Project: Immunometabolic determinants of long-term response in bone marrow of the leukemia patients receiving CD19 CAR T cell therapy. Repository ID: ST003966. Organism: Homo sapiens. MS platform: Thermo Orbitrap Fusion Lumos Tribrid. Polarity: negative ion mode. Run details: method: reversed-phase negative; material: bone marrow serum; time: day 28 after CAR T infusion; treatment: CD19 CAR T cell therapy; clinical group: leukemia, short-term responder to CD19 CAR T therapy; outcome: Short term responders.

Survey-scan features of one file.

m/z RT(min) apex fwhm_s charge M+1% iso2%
340.8355 0.04 2.4e6 4 1 12 6
556.7199 0.04 2.0e6 3 - - -
453.7867 0.04 1.5e6 10 1 13 -
486.7659 0.04 1.5e6 3 1 18 -
386.8411 0.04 1.4e6 4 1 12 16
416.7970 0.05 2.0e6 4 1 19 14
344.8666 0.06 2.1e6 10 1 12 -
326.8302 0.06 1.5e6 7 - - -
307.8561 0.13 3.8e6 19 - - -
235.9261 0.33 9.9e6 46 1 5 -
207.9312 0.33 2.7e6 46 - - -
145.9309 0.33 2.6e6 46 - - -
352.8537 0.33 2.1e6 40 1 8 -
225.8974 0.33 1.5e6 41 - - -
116.9285 0.44 1.1e7 47 - - -
198.9364 0.64 6.8e6 51 - - -
272.9589 0.83 2.3e6 5 1 28 27
275.9059 0.83 1.6e6 5 1 15 15
158.9786 0.87 7.2e6 6 1 11 2
174.9561 0.87 2.5e6 7 1 4 -
115.9208 0.88 1.7e6 34 1 12 -
226.9660 0.89 3.1e6 5 1 13 14
294.9535 0.89 2.4e6 5 1 14 12
334.9114 0.89 1.4e6 3 - - -
362.9409 0.90 4.7e6 5 1 18 12
430.9286 0.90 1.8e6 5 1 20 -
498.9159 0.90 1.8e6 5 1 21 15
566.9033 0.91 2.1e6 5 1 25 17
634.8914 0.91 2.0e6 5 1 26 17
702.8786 0.91 1.7e6 5 1 31 21
1132.7973 0.97 4.6e6 5 1 22 -
1004.8099 0.97 4.1e6 5 1 27 -
997.3245 0.97 2.5e6 5 2 93 -
903.3303 0.97 2.5e6 5 2 78 -
1174.7779 0.97 1.7e6 4 1 22 -
1019.4849 0.97 1.4e6 4 - - -
1148.7713 0.97 1.3e6 5 1 39 15
792.8605 0.98 5.2e7 6 1 14 4
758.8669 0.98 2.2e7 6 1 13 -
826.8544 0.98 1.8e7 6 1 16 -
996.8229 0.98 1.2e7 5 1 20 5
1064.8105 0.98 8.2e6 5 1 21 4
962.8289 0.98 8.0e6 5 1 18 -
902.8288 0.98 7.1e6 5 1 27 -
793.3623 0.98 6.2e6 5 2 120 -
759.3686 0.98 6.1e6 5 2 46 -
725.3749 0.98 5.5e6 5 1 11 -
622.8921 0.98 4.7e6 6 1 11 -
1098.8033 0.98 4.2e6 5 - - -
895.3435 0.98 3.9e6 5 1 12 -
929.3372 0.98 3.4e6 5 2 88 -
801.3494 0.98 3.2e6 5 2 85 -
657.3878 0.98 2.7e6 5 1 10 -
1200.7846 0.98 2.5e6 5 1 28 -
937.3242 0.98 2.1e6 5 2 66 -
971.3177 0.98 1.7e6 5 2 78 -
1099.3058 0.98 1.7e6 5 - - -
1065.3116 0.98 1.6e6 5 2 109 -
656.8858 0.99 7.1e7 6 1 11 4
724.8731 0.99 6.6e7 6 1 12 4
860.8476 0.99 3.4e7 6 1 15 4
928.8353 0.99 2.1e7 6 1 14 4
690.8796 0.99 1.8e7 6 1 11 -
894.8416 0.99 1.3e7 5 1 15 -
740.8472 0.99 1.3e7 5 1 13 12
766.8541 0.99 1.1e7 5 1 19 -
808.8344 0.99 1.1e7 5 1 18 10
800.8476 0.99 1.1e7 5 1 25 -
834.8416 0.99 1.1e7 5 1 21 -
732.8602 0.99 9.6e6 5 1 20 -
868.8348 0.99 9.5e6 5 1 22 -
876.8217 0.99 8.3e6 5 1 20 11
936.8225 0.99 5.8e6 5 1 24 -
827.3562 0.99 5.1e6 5 2 56 -
970.8162 0.99 5.1e6 5 1 26 -
861.3496 0.99 4.9e6 5 2 105 -
1030.8164 0.99 4.8e6 5 - - -
664.8729 0.99 4.7e6 5 1 19 -
691.3812 0.99 4.5e6 5 2 43 -
1038.8036 0.99 3.5e6 5 1 27 -
1072.7967 0.99 3.3e6 4 - - -
767.3556 0.99 3.1e6 5 2 70 -
835.3430 0.99 2.9e6 5 2 79 -
1106.7906 0.99 2.8e6 5 1 36 -
842.8282 0.99 2.7e6 4 - - -
869.3365 0.99 2.6e6 5 2 78 -
1080.7841 0.99 2.6e6 5 1 30 -
963.3310 0.99 2.4e6 5 2 60 -
774.8411 0.99 2.4e6 4 1 35 -
910.8154 0.99 2.2e6 4 1 29 -
1140.7844 0.99 2.2e6 5 - - -
699.3683 0.99 2.0e6 5 2 71 -
1166.7901 0.99 1.9e6 5 - - -
1031.3183 0.99 1.9e6 5 - - -
706.8536 0.99 1.6e6 5 - - -
1005.3114 0.99 1.3e6 5 2 83 -
520.9102 1.00 1.1e8 5 1 9 4
588.8981 1.00 1.0e8 6 1 11 5
452.9231 1.00 9.9e7 6 1 7 3
316.9480 1.00 7.7e7 6 1 5 2
